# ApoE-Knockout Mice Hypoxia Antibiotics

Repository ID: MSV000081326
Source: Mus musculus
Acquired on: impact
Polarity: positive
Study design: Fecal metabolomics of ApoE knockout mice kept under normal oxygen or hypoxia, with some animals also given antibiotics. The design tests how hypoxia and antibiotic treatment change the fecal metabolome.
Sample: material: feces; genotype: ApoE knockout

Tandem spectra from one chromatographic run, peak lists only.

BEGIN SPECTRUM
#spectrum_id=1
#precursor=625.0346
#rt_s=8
|m/z|Abund|
|:-:|:-:|
|393.9698|5.5|
|413.9771|3.9|
|455.9881|4.3|
|475.9933|3.6|
|477.9890|7.7|
|540.0056|19.1|
|541.0067|5.3|
|558.0156|5.4|
|622.0281|100.0|
|623.0306|38.8|
END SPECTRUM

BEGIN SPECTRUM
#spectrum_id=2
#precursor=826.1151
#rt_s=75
|m/z|Abund|
|:-:|:-:|
|135.0422|4.4|
|146.0616|6.1|
|159.0929|5.4|
|188.0699|53.7|
|189.0756|3.8|
|205.0979|12.5|
|206.1018|4.2|
|622.0275|100.0|
|623.0319|15.6|
|624.0312|3.9|
END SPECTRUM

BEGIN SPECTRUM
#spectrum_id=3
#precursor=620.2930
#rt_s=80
|m/z|Abund|
|:-:|:-:|
|331.9556|9.6|
|393.9701|17.6|
|413.9776|11.1|
|415.9732|16.0|
|455.9875|20.5|
|475.9936|22.0|
|477.9903|38.5|
|540.0063|100.0|
|541.0071|11.2|
|558.0166|33.9|
END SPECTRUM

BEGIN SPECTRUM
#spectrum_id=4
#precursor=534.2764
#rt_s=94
|m/z|Abund|
|:-:|:-:|
|102.0552|24.3|
|173.1289|65.6|
|183.1128|13.4|
|199.0720|13.9|
|201.1238|79.3|
|217.0808|13.8|
|229.1184|100.0|
|230.1201|16.6|
|298.1400|47.8|
|316.1486|28.0|
END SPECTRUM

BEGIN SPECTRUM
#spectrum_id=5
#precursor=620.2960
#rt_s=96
|m/z|Abund|
|:-:|:-:|
|331.9554|12.1|
|351.9587|11.0|
|393.9703|20.6|
|413.9767|13.7|
|415.9743|13.7|
|455.9879|23.7|
|475.9946|18.7|
|477.9888|40.9|
|540.0049|100.0|
|558.0162|31.7|
END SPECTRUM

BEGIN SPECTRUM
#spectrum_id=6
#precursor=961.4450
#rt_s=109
|m/z|Abund|
|:-:|:-:|
|230.1139|69.3|
|329.1815|28.0|
|520.1882|38.9|
|615.2608|23.2|
|633.2722|66.1|
|634.2734|20.6|
|714.3273|24.2|
|732.3370|100.0|
|733.3410|32.2|
|961.4449|36.3|
END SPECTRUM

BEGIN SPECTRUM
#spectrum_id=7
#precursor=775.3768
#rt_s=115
|m/z|Abund|
|:-:|:-:|
|141.1034|9.9|
|169.0981|13.3|
|186.1243|100.0|
|214.1188|68.4|
|218.1479|12.5|
|243.1343|11.0|
|305.1801|9.8|
|327.2013|19.6|
|420.2075|17.8|
|668.8174|9.3|
END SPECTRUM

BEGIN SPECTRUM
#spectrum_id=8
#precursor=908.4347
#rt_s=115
|m/z|Abund|
|:-:|:-:|
|136.0765|10.9|
|233.1267|16.5|
|246.1461|23.8|
|261.1252|12.5|
|286.1042|12.9|
|304.1137|14.1|
|389.1813|24.0|
|506.2594|100.0|
|507.2656|32.2|
|908.4373|16.4|
END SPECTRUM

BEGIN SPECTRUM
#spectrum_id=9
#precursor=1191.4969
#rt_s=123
|m/z|Abund|
|:-:|:-:|
|337.2519|10.8|
|462.2673|100.0|
|463.2693|29.8|
|478.2604|13.6|
|480.2764|70.1|
|481.2791|19.2|
|498.2875|65.1|
|499.2901|19.1|
|516.2969|13.2|
|1031.5851|12.9|
END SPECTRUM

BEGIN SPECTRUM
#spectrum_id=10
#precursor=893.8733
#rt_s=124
|m/z|Abund|
|:-:|:-:|
|337.2522|19.4|
|460.2480|7.0|
|462.2661|100.0|
|463.2698|30.8|
|464.2685|8.1|
|478.2595|13.2|
|480.2759|42.7|
|481.2794|14.6|
|498.2868|28.6|
|499.2898|10.0|
END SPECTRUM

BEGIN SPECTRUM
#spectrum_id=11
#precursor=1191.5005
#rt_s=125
|m/z|Abund|
|:-:|:-:|
|337.2505|13.5|
|462.2661|100.0|
|463.2683|29.4|
|464.2658|9.8|
|480.2773|74.2|
|481.2791|21.6|
|498.2863|54.9|
|499.2884|17.3|
|516.2955|13.7|
|1031.5861|10.1|
END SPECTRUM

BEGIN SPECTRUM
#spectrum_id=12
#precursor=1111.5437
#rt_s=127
|m/z|Abund|
|:-:|:-:|
|337.2525|19.2|
|462.2663|100.0|
|463.2694|26.8|
|464.2674|9.4|
|478.2592|9.7|
|480.2761|78.2|
|481.2789|21.1|
|498.2870|45.9|
|499.2895|13.0|
|516.2971|8.9|
END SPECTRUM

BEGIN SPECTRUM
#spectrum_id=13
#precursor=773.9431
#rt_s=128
|m/z|Abund|
|:-:|:-:|
|126.0221|39.5|
|319.2417|7.6|
|337.2525|33.0|
|355.2621|17.9|
|462.2667|78.8|
|463.2695|24.3|
|480.2764|100.0|
|481.2795|27.1|
|482.2792|10.1|
|498.2869|10.3|
END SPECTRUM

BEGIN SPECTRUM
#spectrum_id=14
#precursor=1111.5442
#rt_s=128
|m/z|Abund|
|:-:|:-:|
|337.2529|12.8|
|462.2663|100.0|
|463.2699|26.7|
|464.2676|7.6|
|478.2612|8.5|
|480.2760|58.1|
|481.2797|19.3|
|498.2871|44.6|
|499.2896|11.9|
|516.2959|7.7|
END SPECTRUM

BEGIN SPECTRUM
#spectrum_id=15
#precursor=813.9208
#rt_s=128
|m/z|Abund|
|:-:|:-:|
|126.0221|18.8|
|337.2527|33.6|
|355.2617|10.7|
|462.2661|100.0|
|463.2696|35.5|
|464.2664|11.3|
|480.2769|70.3|
|481.2803|21.1|
|482.2784|9.5|
|498.2884|20.5|
END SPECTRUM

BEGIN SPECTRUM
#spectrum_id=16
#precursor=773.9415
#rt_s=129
|m/z|Abund|
|:-:|:-:|
|126.0222|45.1|
|337.2528|35.3|
|355.2621|18.4|
|462.2668|100.0|
|463.2694|22.0|
|464.2632|12.5|
|478.2606|24.1|
|480.2763|87.0|
|481.2795|28.5|
|496.2704|13.5|
END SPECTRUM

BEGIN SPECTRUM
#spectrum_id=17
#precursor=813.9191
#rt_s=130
|m/z|Abund|
|:-:|:-:|
|126.0224|22.2|
|319.2413|11.4|
|337.2520|33.9|
|462.2661|100.0|
|463.2694|27.4|
|464.2714|9.3|
|478.2596|22.2|
|480.2755|64.3|
|481.2808|13.4|
|498.2838|17.9|
END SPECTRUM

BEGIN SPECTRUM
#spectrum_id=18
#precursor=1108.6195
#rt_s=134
|m/z|Abund|
|:-:|:-:|
|343.1647|16.7|
|462.2651|20.7|
|468.2467|6.4|
|480.2765|13.0|
|498.2870|6.9|
|591.3167|92.9|
|592.3188|39.6|
|593.3312|100.0|
|594.3342|33.6|
|595.3387|9.7|
END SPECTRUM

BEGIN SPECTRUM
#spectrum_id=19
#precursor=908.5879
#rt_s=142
|m/z|Abund|
|:-:|:-:|
|126.0229|8.3|
|339.2697|7.9|
|355.2634|5.2|
|462.2677|7.0|
|464.2813|100.0|
|465.2848|29.3|
|466.2850|11.1|
|480.2750|11.8|
|482.2902|17.0|
|483.2954|5.0|
END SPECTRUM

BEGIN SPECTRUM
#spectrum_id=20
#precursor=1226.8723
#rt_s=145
|m/z|Abund|
|:-:|:-:|
|337.2530|4.5|
|355.2642|69.8|
|356.2670|15.5|
|373.2747|100.0|
|374.2770|24.0|
|391.2839|15.9|
|392.2869|4.3|
|409.2946|3.7|
|817.5796|6.2|
|818.5837|3.3|
END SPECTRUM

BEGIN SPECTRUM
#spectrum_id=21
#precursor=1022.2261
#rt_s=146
|m/z|Abund|
|:-:|:-:|
|159.1178|3.3|
|337.2520|7.1|
|355.2637|88.6|
|356.2664|20.7|
|373.2740|100.0|
|374.2768|25.4|
|375.2812|4.0|
|391.2832|14.2|
|392.2856|3.5|
|817.5792|2.9|
END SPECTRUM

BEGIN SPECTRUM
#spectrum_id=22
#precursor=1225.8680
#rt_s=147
|m/z|Abund|
|:-:|:-:|
|337.2535|5.3|
|355.2645|59.9|
|356.2672|12.9|
|373.2357|3.1|
|373.2751|100.0|
|374.2775|30.7|
|375.2794|3.0|
|391.2846|15.3|
|392.2870|3.6|
|817.5793|4.5|
END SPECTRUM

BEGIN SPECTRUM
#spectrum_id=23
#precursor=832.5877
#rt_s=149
|m/z|Abund|
|:-:|:-:|
|335.2365|16.4|
|353.2477|100.0|
|354.2502|24.6|
|355.2613|16.6|
|371.2579|54.9|
|373.2723|15.9|
|389.2687|88.3|
|390.2722|27.3|
|407.2782|37.5|
|424.3044|21.6|
END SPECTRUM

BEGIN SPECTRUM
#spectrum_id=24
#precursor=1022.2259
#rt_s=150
|m/z|Abund|
|:-:|:-:|
|159.1176|2.9|
|337.2523|6.4|
|355.2639|63.6|
|356.2666|14.7|
|373.2744|100.0|
|374.2772|23.0|
|375.2802|3.1|
|391.2845|57.6|
|392.2874|13.9|
|817.5789|4.2|
END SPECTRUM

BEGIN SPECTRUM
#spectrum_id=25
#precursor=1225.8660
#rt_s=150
|m/z|Abund|
|:-:|:-:|
|353.2479|7.6|
|355.2636|49.5|
|356.2673|13.7|
|371.2578|6.5|
|373.2742|100.0|
|374.2770|23.0|
|389.2685|8.0|
|391.2845|82.7|
|392.2871|19.2|
|817.5790|13.6|
END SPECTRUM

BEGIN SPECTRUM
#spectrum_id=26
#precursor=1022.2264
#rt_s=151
|m/z|Abund|
|:-:|:-:|
|159.1176|2.8|
|337.2529|7.3|
|355.2640|70.3|
|356.2669|17.1|
|373.2745|100.0|
|374.2774|24.1|
|375.2799|2.9|
|391.2845|58.8|
|392.2873|13.8|
|817.5804|5.0|
END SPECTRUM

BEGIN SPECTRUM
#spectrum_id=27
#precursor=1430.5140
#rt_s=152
|m/z|Abund|
|:-:|:-:|
|337.2526|4.9|
|355.2630|43.0|
|356.2662|13.5|
|373.2738|97.8|
|374.2773|24.3|
|391.2841|100.0|
|392.2870|23.9|
|407.2791|5.2|
|817.5809|22.9|
|818.5831|13.6|
END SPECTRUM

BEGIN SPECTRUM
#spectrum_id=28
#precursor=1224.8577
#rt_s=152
|m/z|Abund|
|:-:|:-:|
|337.2524|5.4|
|355.2637|58.5|
|356.2669|13.3|
|371.2584|5.4|
|373.2741|100.0|
|374.2769|22.4|
|389.2687|5.1|
|391.2844|69.5|
|392.2872|17.4|
|817.5797|11.2|
END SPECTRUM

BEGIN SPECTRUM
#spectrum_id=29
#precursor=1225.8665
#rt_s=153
|m/z|Abund|
|:-:|:-:|
|355.2635|53.7|
|356.2669|15.3|
|371.2575|7.3|
|373.2740|100.0|
|374.2774|26.7|
|389.2686|8.9|
|391.2841|54.5|
|392.2876|14.4|
|407.2787|11.1|
|817.5804|8.2|
END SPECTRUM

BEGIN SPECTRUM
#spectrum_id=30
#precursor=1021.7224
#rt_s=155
|m/z|Abund|
|:-:|:-:|
|337.2521|14.3|
|355.2626|97.3|
|356.2642|29.0|
|373.2739|100.0|
|374.2772|28.6|
|389.2708|13.6|
|391.2829|37.8|
|392.2866|14.0|
|462.2681|12.2|
|498.2862|12.1|
END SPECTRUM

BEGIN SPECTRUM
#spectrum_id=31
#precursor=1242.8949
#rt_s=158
|m/z|Abund|
|:-:|:-:|
|355.2642|36.9|
|356.2670|8.9|
|373.2747|100.0|
|374.2776|24.8|
|391.2845|11.6|
|426.3221|84.5|
|427.3248|18.2|
|431.2771|6.7|
|817.5808|37.6|
|818.5838|18.7|
END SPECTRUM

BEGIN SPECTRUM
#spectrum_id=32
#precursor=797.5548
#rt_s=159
|m/z|Abund|
|:-:|:-:|
|337.2528|6.8|
|353.2471|16.6|
|355.2638|100.0|
|356.2659|19.8|
|357.2777|10.7|
|371.2579|15.7|
|373.2732|39.2|
|374.2773|7.8|
|389.2688|19.3|
|390.2706|5.4|
END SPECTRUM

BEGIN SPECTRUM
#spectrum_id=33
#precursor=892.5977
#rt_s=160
|m/z|Abund|
|:-:|:-:|
|126.0229|20.5|
|341.2843|12.3|
|355.2638|19.1|
|431.3148|21.8|
|446.3080|9.6|
|464.2904|9.3|
|466.2981|100.0|
|467.3022|29.1|
|468.2980|14.6|
|482.2938|25.3|
END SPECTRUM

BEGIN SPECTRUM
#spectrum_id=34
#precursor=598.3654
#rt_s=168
|m/z|Abund|
|:-:|:-:|
|124.0760|4.5|
|180.1030|100.0|
|181.1060|19.8|
|182.1092|3.4|
|303.1703|12.5|
|304.1733|6.0|
|305.1794|2.7|
|345.1792|2.5|
|470.2618|2.5|
END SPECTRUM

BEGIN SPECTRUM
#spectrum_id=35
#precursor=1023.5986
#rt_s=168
|m/z|Abund|
|:-:|:-:|
|313.1537|32.3|
|314.1507|8.3|
|315.1658|8.8|
|325.1542|26.2|
|326.1557|5.6|
|615.3142|100.0|
|616.3165|34.2|
|617.3300|41.4|
|618.3321|12.1|
|619.3419|5.8|
END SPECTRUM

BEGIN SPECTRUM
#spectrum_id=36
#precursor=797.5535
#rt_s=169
|m/z|Abund|
|:-:|:-:|
|337.2527|13.9|
|353.2478|31.7|
|355.2625|100.0|
|356.2677|23.7|
|357.2779|23.3|
|371.2578|36.5|
|373.2736|90.3|
|374.2765|16.1|
|389.2691|48.0|
|391.2845|26.9|
END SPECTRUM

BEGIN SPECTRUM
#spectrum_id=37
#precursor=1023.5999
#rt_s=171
|m/z|Abund|
|:-:|:-:|
|313.1533|44.8|
|314.1546|13.7|
|325.1542|23.0|
|520.2676|11.2|
|520.5020|13.7|
|613.2781|14.3|
|615.3148|100.0|
|616.3162|33.5|
|617.3269|50.3|
|631.2856|22.0|
END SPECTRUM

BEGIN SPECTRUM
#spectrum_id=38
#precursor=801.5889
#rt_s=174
|m/z|Abund|
|:-:|:-:|
|355.2629|43.8|
|356.2663|14.0|
|357.2788|14.6|
|373.2737|51.9|
|374.2763|15.3|
|391.2837|36.6|
|392.2873|13.9|
|411.2505|10.7|
|413.2659|100.0|
|414.2689|17.9|
END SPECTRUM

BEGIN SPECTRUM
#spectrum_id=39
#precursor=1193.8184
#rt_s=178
|m/z|Abund|
|:-:|:-:|
|413.2662|100.0|
|414.2690|26.6|
|415.2714|4.0|
|431.2751|6.9|
|803.5402|13.1|
|804.5426|6.8|
|805.5486|2.0|
END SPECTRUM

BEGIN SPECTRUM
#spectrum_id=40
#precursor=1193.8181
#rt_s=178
|m/z|Abund|
|:-:|:-:|
|413.2657|100.0|
|414.2691|26.1|
|415.2721|4.2|
|431.2754|4.9|
|803.5414|10.9|
|804.5439|5.9|
|805.5479|2.0|
END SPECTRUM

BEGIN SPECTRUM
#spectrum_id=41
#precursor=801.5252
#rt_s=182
|m/z|Abund|
|:-:|:-:|
|355.2631|18.1|
|356.2664|5.5|
|373.2739|21.0|
|374.2773|7.6|
|391.2832|12.4|
|392.2878|4.7|
|411.2510|100.0|
|412.2539|21.7|
|413.2662|75.5|
|414.2703|16.3|
END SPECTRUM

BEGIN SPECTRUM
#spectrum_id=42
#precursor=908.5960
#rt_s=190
|m/z|Abund|
|:-:|:-:|
|104.1072|26.1|
|146.9828|2.2|
|184.0737|2.1|
|357.2793|3.9|
|457.2325|37.2|
|458.2364|8.9|
|516.3055|100.0|
|517.3085|26.1|
|518.3151|5.8|
END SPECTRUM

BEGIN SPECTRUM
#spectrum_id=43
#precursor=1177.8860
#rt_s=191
|m/z|Abund|
|:-:|:-:|
|339.2691|12.4|
|357.2804|100.0|
|358.2838|70.4|
|359.2857|6.1|
|375.2904|49.8|
|376.2931|10.3|
|393.2999|4.5|
|767.5804|5.3|
|785.5918|28.1|
|786.5953|19.7|
END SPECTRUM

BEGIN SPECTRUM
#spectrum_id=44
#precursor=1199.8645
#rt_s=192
|m/z|Abund|
|:-:|:-:|
|413.2655|3.8|
|415.2829|100.0|
|416.2857|22.6|
|417.2883|3.4|
|433.2929|21.9|
|434.2960|5.9|
|807.5721|13.0|
|808.5756|7.5|
|809.5779|2.1|
END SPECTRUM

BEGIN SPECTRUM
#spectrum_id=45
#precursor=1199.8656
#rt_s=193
|m/z|Abund|
|:-:|:-:|
|413.2671|10.6|
|414.2694|2.4|
|415.2827|100.0|
|416.2857|23.7|
|417.2879|3.3|
|433.2926|19.5|
|434.2967|5.6|
|807.5727|15.1|
|808.5759|7.4|
|809.5750|2.1|
END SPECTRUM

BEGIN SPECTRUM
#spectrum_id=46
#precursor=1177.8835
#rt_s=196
|m/z|Abund|
|:-:|:-:|
|339.2688|4.8|
|357.2800|100.0|
|358.2827|22.0|
|359.2855|2.8|
|373.2739|2.5|
|375.2896|13.8|
|376.2928|3.7|
|785.5912|8.6|
|786.5937|4.5|
END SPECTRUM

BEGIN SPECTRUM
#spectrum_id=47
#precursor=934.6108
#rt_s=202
|m/z|Abund|
|:-:|:-:|
|104.1071|30.9|
|105.1103|3.9|
|146.9838|3.9|
|184.0743|10.2|
|483.2480|42.1|
|484.2507|10.2|
|542.3203|100.0|
|543.3242|36.0|
|544.3362|27.2|
|545.3423|6.6|
END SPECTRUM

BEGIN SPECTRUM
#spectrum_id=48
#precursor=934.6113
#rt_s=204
|m/z|Abund|
|:-:|:-:|
|104.1069|30.9|
|146.9827|5.9|
|184.0747|17.4|
|483.2487|52.2|
|484.2521|13.4|
|526.3232|5.3|
|542.3198|100.0|
|543.3228|30.4|
|544.3374|31.3|
|545.3408|9.0|
END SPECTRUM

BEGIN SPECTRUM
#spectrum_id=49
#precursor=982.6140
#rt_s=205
|m/z|Abund|
|:-:|:-:|
|104.1066|34.1|
|146.9823|5.2|
|503.3650|5.8|
|520.3318|5.5|
|531.2469|72.3|
|532.2477|18.8|
|533.2484|7.4|
|590.3199|100.0|
|591.3208|35.0|
|592.3224|9.7|
END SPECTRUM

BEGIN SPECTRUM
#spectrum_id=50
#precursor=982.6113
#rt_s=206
|m/z|Abund|
|:-:|:-:|
|104.1083|31.1|
|146.9799|9.7|
|503.3715|6.9|
|531.2466|59.4|
|532.2486|18.9|
|566.3118|4.8|
|590.3204|100.0|
|591.3219|27.7|
|592.2802|4.9|
|592.3320|19.9|
END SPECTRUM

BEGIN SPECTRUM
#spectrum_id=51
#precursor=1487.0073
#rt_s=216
|m/z|Abund|
|:-:|:-:|
|104.1076|10.5|
|184.0749|10.9|
|478.3281|4.3|
|496.3398|100.0|
|497.3424|27.3|
|498.3466|4.2|
|599.4384|3.3|
|991.6699|46.1|
|992.6735|26.3|
|993.6761|6.2|
END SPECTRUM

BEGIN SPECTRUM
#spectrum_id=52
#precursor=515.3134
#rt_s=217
|m/z|Abund|
|:-:|:-:|
|86.0974|3.1|
|104.1072|37.2|
|146.9823|24.1|
|164.9944|2.5|
|184.0742|3.8|
|313.2745|31.7|
|415.2232|4.1|
|459.2478|100.0|
|460.2504|12.5|
|478.3294|3.0|
END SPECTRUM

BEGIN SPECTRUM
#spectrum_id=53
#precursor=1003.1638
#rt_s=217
|m/z|Abund|
|:-:|:-:|
|104.1064|51.7|
|184.0741|51.4|
|459.2483|41.2|
|460.2517|7.4|
|478.3319|14.6|
|496.3393|100.0|
|497.3444|17.3|
|518.3212|86.3|
|519.3231|22.1|
|991.6699|17.2|
END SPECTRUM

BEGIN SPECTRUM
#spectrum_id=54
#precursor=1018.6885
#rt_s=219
|m/z|Abund|
|:-:|:-:|
|104.1068|15.3|
|184.0746|100.0|
|185.0778|6.7|
|496.3395|59.1|
|497.3433|17.2|
|518.3206|15.4|
|519.3244|8.4|
|522.3545|35.8|
|523.3568|9.9|
|1018.6898|7.9|
END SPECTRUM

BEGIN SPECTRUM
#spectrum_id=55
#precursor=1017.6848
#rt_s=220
|m/z|Abund|
|:-:|:-:|
|104.1072|27.0|
|184.0746|100.0|
|459.2478|15.3|
|496.3395|56.2|
|497.3404|15.6|
|518.3193|40.2|
|519.3232|20.6|
|520.3337|9.8|
|522.3550|36.8|
|1017.6841|14.1|
END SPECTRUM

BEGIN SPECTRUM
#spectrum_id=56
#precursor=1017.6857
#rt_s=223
|m/z|Abund|
|:-:|:-:|
|104.1073|40.9|
|184.0737|63.5|
|459.2488|11.9|
|496.3390|84.3|
|497.3408|23.8|
|518.3205|19.6|
|519.3223|11.5|
|522.3542|100.0|
|523.3584|22.3|
|1017.6796|21.7|
END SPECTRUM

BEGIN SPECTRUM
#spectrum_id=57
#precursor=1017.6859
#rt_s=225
|m/z|Abund|
|:-:|:-:|
|104.1069|41.6|
|184.0739|81.4|
|478.3279|6.5|
|496.3387|100.0|
|497.3430|24.8|
|498.3453|5.7|
|518.3188|7.4|
|522.3547|90.6|
|523.3574|35.2|
|1017.6850|24.9|
END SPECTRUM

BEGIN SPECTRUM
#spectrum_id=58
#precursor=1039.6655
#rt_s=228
|m/z|Abund|
|:-:|:-:|
|104.1073|51.1|
|184.0735|26.4|
|459.2477|24.5|
|485.2655|25.8|
|518.3196|42.2|
|519.3244|13.3|
|522.3542|48.5|
|544.3369|100.0|
|545.3388|22.9|
|1039.6708|12.0|
END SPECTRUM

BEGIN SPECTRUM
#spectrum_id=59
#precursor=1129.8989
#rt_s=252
|m/z|Abund|
|:-:|:-:|
|149.1333|4.0|
|191.1813|3.7|
|195.1391|4.0|
|249.1858|4.2|
|263.2017|3.9|
|323.2729|6.6|
|341.2841|15.6|
|342.2868|3.6|
|359.2945|100.0|
|360.2980|22.8|
END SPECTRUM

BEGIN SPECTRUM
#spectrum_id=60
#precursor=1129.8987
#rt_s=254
|m/z|Abund|
|:-:|:-:|
|137.1318|5.5|
|149.1349|6.5|
|177.1634|6.7|
|217.1958|5.4|
|249.1851|6.0|
|263.1985|5.6|
|323.2727|5.6|
|341.2818|19.3|
|359.2948|100.0|
|360.2996|28.6|
END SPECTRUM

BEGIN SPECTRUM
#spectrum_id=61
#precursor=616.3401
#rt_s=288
|m/z|Abund|
|:-:|:-:|
|89.0557|20.2|
|107.0868|13.0|
|133.0840|16.0|
|140.0672|20.9|
|297.0930|25.4|
|310.0979|13.5|
|321.2396|83.3|
|344.0940|19.2|
|598.3232|14.5|
|616.3387|100.0|
END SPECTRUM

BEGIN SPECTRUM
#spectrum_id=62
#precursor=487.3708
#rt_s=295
|m/z|Abund|
|:-:|:-:|
|164.9191|5.4|
|165.0946|4.4|
|185.1333|4.1|
|197.0847|6.1|
|211.0071|4.4|
|341.9901|4.4|
|347.3025|4.3|
|411.2590|5.0|
|485.3579|21.8|
|487.3672|100.0|
END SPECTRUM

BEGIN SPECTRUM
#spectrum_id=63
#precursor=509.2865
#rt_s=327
|m/z|Abund|
|:-:|:-:|
|79.0546|6.8|
|106.0635|9.0|
|121.1042|5.6|
|135.1140|5.9|
|142.9368|6.1|
|161.1317|8.0|
|184.0537|6.4|
|369.3401|8.5|
|373.2122|7.5|
|509.2867|100.0|
END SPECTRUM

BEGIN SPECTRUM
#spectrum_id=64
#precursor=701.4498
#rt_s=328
|m/z|Abund|
|:-:|:-:|
|184.0743|16.8|
|339.2865|3.7|
|349.2113|3.3|
|354.0754|3.3|
|373.2108|100.0|
|374.2142|40.4|
|517.3879|4.3|
|518.3898|3.1|
|635.7158|5.5|
|642.3816|4.0|
END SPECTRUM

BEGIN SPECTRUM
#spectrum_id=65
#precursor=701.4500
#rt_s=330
|m/z|Abund|
|:-:|:-:|
|95.0908|6.2|
|163.1566|6.2|
|184.0734|31.7|
|185.0763|5.3|
|274.1049|5.2|
|349.2104|11.5|
|373.2113|100.0|
|374.2166|17.2|
|641.3713|5.2|
|642.3794|6.7|
END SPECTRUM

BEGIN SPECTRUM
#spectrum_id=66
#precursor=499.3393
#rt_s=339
|m/z|Abund|
|:-:|:-:|
|104.1067|5.3|
|184.0721|11.2|
|185.0818|3.7|
|199.0214|4.2|
|237.1137|3.4|
|307.2633|4.9|
|319.9911|3.7|
|481.3267|3.8|
|483.3495|3.6|
|499.3382|100.0|
END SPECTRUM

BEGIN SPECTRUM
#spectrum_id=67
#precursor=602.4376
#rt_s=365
|m/z|Abund|
|:-:|:-:|
|92.9897|10.2|
|123.1198|8.0|
|140.0688|100.0|
|146.9821|14.6|
|165.1159|8.4|
|236.0722|7.3|
|315.1377|7.7|
|325.2453|9.8|
|543.3456|20.0|
|600.4373|11.4|
END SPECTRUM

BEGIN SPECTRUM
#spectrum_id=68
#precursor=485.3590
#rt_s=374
|m/z|Abund|
|:-:|:-:|
|105.0723|7.4|
|118.0879|5.7|
|198.0252|6.4|
|203.0676|6.2|
|324.3157|5.8|
|346.1305|6.0|
|468.3462|7.1|
|470.2829|5.8|
|483.3469|72.8|
|485.3585|100.0|
END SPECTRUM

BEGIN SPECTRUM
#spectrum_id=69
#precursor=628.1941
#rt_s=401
|m/z|Abund|
|:-:|:-:|
|223.0635|51.4|
|225.0431|70.5|
|285.0100|48.5|
|299.0623|54.5|
|300.0640|21.7|
|331.1027|42.4|
|343.1024|28.7|
|355.0697|100.0|
|356.0709|43.0|
|359.0305|38.2|
END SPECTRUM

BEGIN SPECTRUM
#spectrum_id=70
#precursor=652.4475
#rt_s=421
|m/z|Abund|
|:-:|:-:|
|218.1552|100.0|
|219.1594|28.0|
|236.2346|11.1|
|252.2650|10.5|
|264.2677|31.4|
|265.2731|9.5|
|282.2784|19.5|
|435.3003|76.1|
|436.3059|16.4|
|437.3091|9.5|
END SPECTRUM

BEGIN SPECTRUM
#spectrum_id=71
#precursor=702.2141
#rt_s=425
|m/z|Abund|
|:-:|:-:|
|223.0636|54.1|
|285.0105|33.6|
|299.0649|84.9|
|355.0699|100.0|
|356.0695|44.8|
|359.0280|50.7|
|360.0304|27.8|
|371.1010|32.6|
|373.0799|32.4|
|429.0882|27.7|
END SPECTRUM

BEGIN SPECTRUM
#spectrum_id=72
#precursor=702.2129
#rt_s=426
|m/z|Abund|
|:-:|:-:|
|223.0632|44.4|
|225.0451|40.2|
|285.0109|36.2|
|299.0620|77.9|
|341.0208|28.3|
|355.0714|100.0|
|356.0711|44.6|
|359.0275|67.7|
|360.0305|29.3|
|373.0781|28.0|
END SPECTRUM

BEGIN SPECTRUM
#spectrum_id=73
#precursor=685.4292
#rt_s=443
|m/z|Abund|
|:-:|:-:|
|93.0665|9.0|
|175.1355|9.3|
|264.2721|11.2|
|265.2487|11.5|
|265.2839|11.7|
|283.2882|12.8|
|476.2918|10.4|
|636.9261|12.0|
|666.6381|13.1|
|685.4315|100.0|
END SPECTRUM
